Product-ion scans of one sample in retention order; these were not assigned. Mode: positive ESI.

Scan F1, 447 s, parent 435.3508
[98.9838,100]  [155.1031,6]  [173.1521,7]  [176.9761,9]  [265.1338,7]  [267.1478,6]  [282.8783,6]  [433.3376,4]

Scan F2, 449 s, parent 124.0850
[83.0598,2]  [88.9991,1]  [96.0821,1]  [107.0538,1]  [124.0861,100]

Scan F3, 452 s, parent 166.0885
[124.0866,100]  [124.1110,5]  [148.0846,6]

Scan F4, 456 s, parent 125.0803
[84.0642,13]  [125.0838,100]

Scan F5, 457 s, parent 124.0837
[83.0582,2]  [124.0872,100]

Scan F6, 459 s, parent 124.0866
[82.0592,4]  [124.0867,100]

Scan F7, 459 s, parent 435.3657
[98.9834,100]  [99.1032,7]  [116.9956,7]  [151.1482,8]  [197.0083,6]  [216.9013,6]  [267.1416,9]  [284.1365,7]  [360.0646,6]  [433.2991,10]

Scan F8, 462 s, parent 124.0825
[84.0459,2]  [124.0853,100]

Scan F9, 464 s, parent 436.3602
[98.9836,100]  [116.9943,9]  [123.1134,5]  [224.1268,5]  [265.0806,6]  [267.1613,5]  [268.9891,4]  [415.2064,6]

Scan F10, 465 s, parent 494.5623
[98.9847,6]  [129.0980,5]  [173.0184,7]  [195.0080,5]  [201.1210,5]  [243.2935,7]  [285.1861,6]  [451.2734,5]  [467.8526,6]  [494.5644,100]

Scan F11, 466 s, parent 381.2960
[109.1025,7]  [121.0961,7]  [129.0481,9]  [267.7849,10]  [321.3170,11]  [337.3486,8]  [338.3437,27]  [339.3454,6]  [379.2343,8]  [381.2948,100]

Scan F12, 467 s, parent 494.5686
[98.9829,8]  [147.1128,6]  [162.9061,7]  [175.1490,5]  [269.2952,8]  [328.8165,6]  [365.9885,5]  [478.8290,7]  [492.5507,5]  [494.5694,100]

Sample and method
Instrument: maXis
Study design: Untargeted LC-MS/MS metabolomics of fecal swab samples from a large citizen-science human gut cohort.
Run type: blank
Data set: AmericanGut3K dataset
Tags: Fecal
